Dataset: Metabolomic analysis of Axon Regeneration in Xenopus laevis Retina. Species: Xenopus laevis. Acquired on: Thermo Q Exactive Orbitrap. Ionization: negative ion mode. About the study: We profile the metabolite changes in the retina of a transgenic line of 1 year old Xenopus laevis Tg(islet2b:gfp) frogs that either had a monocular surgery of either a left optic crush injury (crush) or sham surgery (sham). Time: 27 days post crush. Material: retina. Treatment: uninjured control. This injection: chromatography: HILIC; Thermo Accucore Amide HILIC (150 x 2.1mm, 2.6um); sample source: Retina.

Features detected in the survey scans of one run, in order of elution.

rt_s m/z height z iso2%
397 92.0057 1.1e4 - -
397 104.9526 8.2e3 - -
400 80.9735 3.0e4 - -
400 92.9267 5.1e3 - -
401 180.9723 4.7e4 - -
401 160.8411 4.5e4 - -
401 172.0872 2.6e4 - -
401 248.9604 2.5e4 - -
401 164.8352 1.4e4 - -
401 170.9434 1.2e4 - -
401 170.8700 8.6e3 - -
401 316.9479 8.6e3 - -
401 238.9314 8.2e3 - -
401 384.9355 5.2e3 - -
401 306.9193 5.0e3 - -
401 189.9309 4.7e3 - -
406 82.9706 9.1e3 - -
406 132.8667 7.4e3 - -
406 82.9528 4.4e3 - -
407 160.8411 5.6e4 - -
407 162.8382 5.2e4 - -
407 180.9723 3.2e4 - -
407 80.9735 2.6e4 - -
407 164.8352 1.7e4 - -
407 248.9604 1.6e4 - -
407 102.9556 1.5e4 - -
407 170.8700 1.3e4 - -
407 190.9278 1.3e4 - -
407 208.0642 1.1e4 - -
407 170.9434 8.8e3 - -
407 134.8638 7.4e3 - -
407 238.9315 7.0e3 - -
407 258.9159 6.9e3 - -
407 180.8989 6.8e3 - -
407 316.9479 6.7e3 - -
407 104.9526 6.4e3 - -
407 189.9309 4.6e3 - -
407 128.9585 4.4e3 - -
407 210.0613 4.1e3 - -
407 218.0931 3.8e3 - -
407 136.8620 3.5e3 - -
407 127.0002 3.0e3 - -
413 190.9278 1.4e4 - -
413 180.8989 7.1e3 - -
413 102.9555 7.0e3 - -
413 127.0002 4.8e3 - -
413 105.0180 4.0e3 - -
415 82.9706 7.1e3 - -
417 180.9723 4.9e4 - -
417 80.9736 4.3e4 - -
417 102.9556 2.5e4 - -
417 132.8668 1.5e4 - -
417 105.0181 1.3e4 - -
417 82.9528 8.8e3 - -
417 134.8638 8.5e3 - -
417 104.9526 7.4e3 - -
417 210.0613 6.8e3 - -
417 92.9268 6.7e3 - -
417 94.9238 5.5e3 - -
417 218.0932 4.9e3 - -
417 172.9405 4.8e3 - -
417 173.0906 4.0e3 - -
417 158.9901 3.1e3 - -
417 264.9345 3.0e3 - -
417 129.9747 2.9e3 - -
417 296.8904 2.7e3 - -
417 194.9881 2.4e3 - -
421 172.0872 4.0e4 - -
421 190.9279 2.6e4 - -
421 248.9604 2.4e4 - -
421 170.8700 2.2e4 - -
421 208.0642 1.8e4 - -
421 170.9434 1.5e4 - -
421 180.8989 1.3e4 - -
421 172.8671 1.3e4 - -
421 238.9315 1.1e4 - -
421 258.9159 1.0e4 - -
421 158.8458 8.1e3 - -
421 189.9310 8.0e3 - -
421 136.8620 6.4e3 - -
421 248.8870 5.9e3 - -
421 306.9193 5.1e3 - -
421 146.9377 5.1e3 - -
421 174.9553 5.1e3 - -
421 204.9436 5.0e3 - -
421 326.9035 5.0e3 - -
421 113.9878 4.7e3 - -
421 166.8323 4.1e3 - -
421 316.8746 3.7e3 - -
421 179.9020 3.5e3 - -
421 240.9286 3.4e3 - -
421 136.8609 2.3e3 - -
425 162.8382 4.1e4 - -
426 160.8412 4.8e4 - -
426 80.9735 3.0e4 - -
426 164.8353 1.8e4 - -
426 132.8668 1.4e4 - -
426 190.9278 1.2e4 - -
426 170.9434 1.1e4 - -
426 170.8700 1.0e4 - -
426 134.8638 8.6e3 - -
426 172.8671 5.9e3 - -
426 258.9160 5.1e3 - -
426 134.8650 4.5e3 - -
426 104.9526 4.4e3 - -
426 228.9026 3.0e3 - -
426 91.0009 2.6e3 - -
427 82.9706 2.6e4 - -
427 92.0058 1.7e4 - -
427 208.0642 1.4e4 - -
427 92.9267 1.0e4 - -
427 210.0613 4.8e3 - -
427 218.0932 4.3e3 - -
427 306.9193 3.2e3 - -
427 240.9286 2.9e3 - -
427 235.0835 2.9e3 - -
427 208.9341 2.4e3 - -
431 180.9724 4.0e4 - -
431 164.8353 2.9e4 - -
431 248.9604 1.9e4 - -
431 132.8668 1.8e4 - -
431 170.8701 1.5e4 - -
431 134.8638 1.1e4 - -
431 170.9435 1.0e4 - -
431 172.8671 9.9e3 - -
431 316.9480 8.0e3 - -
431 180.8989 7.7e3 - -
431 158.8458 7.1e3 - -
431 134.8650 7.0e3 - -
431 128.9585 6.2e3 - -
431 258.9159 5.3e3 - -
431 146.9376 4.3e3 - -
431 384.9356 3.5e3 - -
431 306.9194 3.3e3 - -
431 173.0906 3.2e3 - -
431 126.8799 3.1e3 - -
431 204.9436 2.5e3 - -
437 80.9735 6.3e3 - -
439 127.0002 3.1e3 - -
441 172.0872 2.9e4 1 -
441 164.8353 2.1e4 - -
441 132.8668 1.6e4 - -
441 190.9278 1.2e4 - -
441 134.8638 1.1e4 - -
441 170.9434 9.7e3 - -
441 238.9315 7.3e3 - -
441 134.8650 7.1e3 - -
441 316.9480 6.7e3 - -
441 172.8671 6.3e3 - -
441 174.9553 5.3e3 - -
441 258.9160 4.8e3 - -
441 180.8989 4.7e3 - -
441 136.8620 4.6e3 - -
441 189.9309 4.6e3 - -
441 240.9286 2.6e3 - -
445 82.9706 5.2e3 - -
449 160.8411 3.9e4 - -
449 162.8382 3.7e4 - -
452 80.9736 3.0e4 - -
452 82.9528 5.9e3 - -
452 104.9526 5.0e3 - -
455 102.9556 1.2e4 - -
455 92.0058 9.1e3 - -
455 258.9160 6.0e3 - -
455 218.0931 5.0e3 - -
455 92.9268 4.7e3 - -
456 180.9723 3.9e4 - -
456 164.8353 3.7e4 - -
456 172.0872 3.3e4 - -
456 132.8668 2.3e4 - -
456 208.0642 1.8e4 - -
456 190.9278 1.7e4 - -
456 170.8700 1.6e4 - -
456 238.9315 9.7e3 - -
456 210.0613 5.2e3 - -
456 137.0081 4.3e3 - -
460 172.0872 5.5e4 1 -
460 248.9604 3.7e4 - -
460 132.8668 3.6e4 - -
460 170.8700 2.9e4 - -
460 208.0642 2.7e4 - -
460 102.9556 2.1e4 - -
460 172.8671 2.0e4 - -
460 170.9434 1.8e4 - -
460 238.9315 1.5e4 - -
460 180.8989 1.5e4 - -
460 316.9480 1.5e4 - -
460 258.9159 1.3e4 - -
460 189.9309 1.3e4 - -
460 128.9585 1.2e4 - -
460 158.8458 1.1e4 - -
460 174.9553 1.0e4 - -
460 82.9706 1.0e4 - -
460 210.0613 9.2e3 - -
460 92.0057 8.7e3 - -
460 384.9356 8.1e3 - -
460 136.8621 8.1e3 - -
460 248.8870 7.8e3 - -
460 218.0932 7.8e3 - -
460 113.9878 7.6e3 - -
460 105.0181 7.4e3 - -
460 172.9405 7.3e3 - -
460 204.9436 6.5e3 - -
460 126.8799 5.9e3 - -
460 127.0002 5.8e3 - -
460 166.8323 5.6e3 - -
460 326.9036 5.5e3 - -
460 306.9193 4.8e3 - -
460 264.9345 4.5e3 - -
460 179.9020 4.0e3 - -
460 240.9286 3.9e3 - -
460 196.9464 3.9e3 - -
460 129.9747 3.9e3 - -
460 182.8960 3.9e3 - -
460 242.9434 3.9e3 - -
460 257.9190 3.7e3 - -
460 230.8997 3.7e3 - -
460 163.8386 3.7e3 - -
460 158.9902 3.1e3 - -
460 316.8746 2.8e3 - -
460 247.8901 2.8e3 - -
460 452.9230 2.6e3 - -
460 332.9220 2.6e3 - -
463 134.8638 4.5e3 - -
469 102.9556 1.7e4 - -
469 134.8637 6.7e3 - -
469 173.0906 3.8e3 - -
469 127.0002 3.7e3 - -
470 164.8352 4.6e4 - -
470 180.9723 4.3e4 - -
470 132.8668 2.4e4 - -
470 248.9604 2.3e4 1 -
470 190.9278 2.2e4 - -
470 170.8700 2.0e4 - -
470 134.8638 1.4e4 - -
470 208.0642 1.3e4 - -
470 172.8671 1.2e4 - -
470 134.8650 1.2e4 - -
470 180.8989 1.0e4 - -
470 170.9434 9.7e3 - -
470 316.9479 9.3e3 - -
470 136.8621 7.5e3 - -
470 238.9315 7.1e3 - -
470 174.9553 6.9e3 - -
470 210.0613 6.6e3 - -
470 146.9376 5.5e3 - -
470 137.0081 5.3e3 - -
470 384.9356 4.5e3 - -
470 326.9035 4.4e3 - -
470 262.9762 2.4e3 - -
470 169.8731 2.4e3 - -
472 132.8668 2.0e4 - -
474 80.9736 3.9e4 - -
474 164.8353 2.0e4 - -
478 92.0058 1.0e4 - -
478 82.9528 8.0e3 - -
478 96.9588 6.9e3 - -
478 84.9499 3.2e3 - -
479 180.9723 3.2e4 1 -
479 158.8458 8.7e3 - -
479 258.9159 6.5e3 - -
479 92.9267 5.1e3 - -
479 235.0835 3.3e3 - -
479 158.9902 2.2e3 - -
480 172.0872 3.8e4 1 -
480 132.8668 2.4e4 - -
480 208.0643 1.8e4 - -
480 248.9604 1.5e4 - -
480 316.9480 7.9e3 - -
480 164.9467 7.5e3 - -
480 154.9178 6.5e3 - -
480 174.9554 6.4e3 - -
480 128.9585 5.4e3 - -
480 210.0613 5.3e3 - -
480 228.9026 3.0e3 - -
480 170.8324 2.3e3 - -
480 164.9265 2.2e3 - -
482 80.9736 2.7e4 - -
490 162.8382 5.3e4 - -
490 82.9706 5.4e3 - -
490 82.9528 3.8e3 - -
490 105.0181 3.6e3 - -
493 164.8353 4.2e4 - -
493 80.9736 4.2e4 - -
493 172.0872 2.9e4 1 -
493 132.8668 1.9e4 - -
493 102.9556 1.8e4 - -
493 208.0643 1.6e4 - -
493 92.0058 1.2e4 - -
493 134.8639 1.1e4 - -
493 180.8989 7.4e3 - -
493 174.9553 6.2e3 - -
493 104.9526 5.3e3 - -
493 96.9588 5.3e3 - -
493 93.0067 3.9e3 - -
493 158.9902 2.8e3 - -
494 128.9585 4.5e3 - -
498 132.8668 1.9e4 - -
498 248.9604 1.5e4 - -
498 316.9480 6.2e3 - -
499 170.8701 1.5e4 - -
499 127.0002 4.3e3 - -
499 204.9436 4.1e3 - -
499 384.9356 3.3e3 - -
499 126.8799 2.5e3 - -
499 196.9464 2.4e3 - -
499 194.9881 2.3e3 - -
501 180.9724 4.6e4 - -
501 102.9556 3.8e4 - -
501 105.0181 2.9e4 - -
501 190.9278 2.0e4 - -
501 170.9435 1.3e4 - -
501 92.9267 1.2e4 - -
501 134.8638 1.2e4 - -
501 158.8458 9.3e3 - -
501 210.0613 7.4e3 - -
501 94.9238 6.6e3 - -
501 238.9315 6.4e3 - -
501 218.0932 6.2e3 - -
501 208.9342 5.9e3 - -
501 137.0081 5.0e3 - -
501 172.9405 4.4e3 - -
501 235.0835 4.1e3 - -
501 242.9434 3.8e3 - -
507 80.9735 2.1e4 - -
507 82.9706 8.4e3 - -
507 190.9279 7.2e3 - -
507 132.8668 4.8e3 - -
507 134.8638 4.1e3 - -
508 170.8701 4.5e3 - -
511 164.8353 1.3e4 - -
516 80.9736 3.2e4 - -
516 180.9723 3.1e4 - -
516 172.0872 2.8e4 - -
516 102.9556 1.6e4 - -
516 248.9604 1.5e4 - -
516 82.9706 1.3e4 - -
516 208.0642 1.3e4 - -
516 172.8671 6.9e3 - -
516 316.9479 6.6e3 - -
516 128.9585 6.1e3 - -
516 210.0613 5.7e3 - -
516 127.0002 5.1e3 - -
516 134.8650 5.0e3 - -
516 384.9356 3.3e3 - -
524 172.0872 4.4e4 1 -
524 180.9723 4.3e4 - -
524 102.9556 3.0e4 - -
524 82.9706 2.5e4 - -
524 190.9278 2.4e4 - -
524 132.8668 2.3e4 - -
524 208.0642 2.2e4 - -
524 248.9604 1.9e4 - -
524 92.0058 1.7e4 - -
524 134.8638 1.7e4 - -
524 82.9528 1.4e4 - -
524 170.9434 1.1e4 - -
524 208.9341 1.0e4 - -
524 104.9527 9.4e3 - -
524 210.0613 8.5e3 - -
524 189.9309 7.7e3 - -
524 316.9479 6.8e3 - -
524 127.0002 5.9e3 - -
524 93.0066 5.5e3 - -
524 238.9315 5.5e3 - -
524 218.0931 5.2e3 - -
524 235.0835 4.5e3 - -
524 262.9761 3.8e3 - -
524 129.9747 3.6e3 - -
524 384.9357 3.4e3 - -
524 158.9902 3.2e3 - -
524 194.9880 2.9e3 - -
524 196.9464 2.8e3 - -
524 330.9639 2.2e3 - -
540 172.0872 2.3e4 - -
540 180.9723 2.0e4 - -
540 208.0642 1.4e4 - -
540 132.8669 1.3e4 - -
540 102.9556 9.2e3 - -
540 105.0181 8.7e3 - -
540 158.9777 8.6e3 - -
540 248.9604 7.8e3 - -
540 170.9434 5.8e3 - -
540 82.9706 5.2e3 - -
540 127.0002 4.3e3 - -
540 128.9585 4.2e3 - -
540 210.0613 4.1e3 - -
540 316.9480 3.4e3 - -
540 82.9528 2.7e3 - -
541 80.9736 1.7e4 - -
547 164.8353 3.1e4 - -
547 248.9604 1.4e4 - -
547 190.9279 9.0e3 - -
547 102.9555 4.4e3 - -
549 80.9736 5.3e4 - -
549 92.0058 1.2e4 - -
549 82.9529 8.8e3 - -
549 104.9527 6.6e3 - -
549 119.0339 4.8e3 - -
556 162.8382 3.4e4 1 -
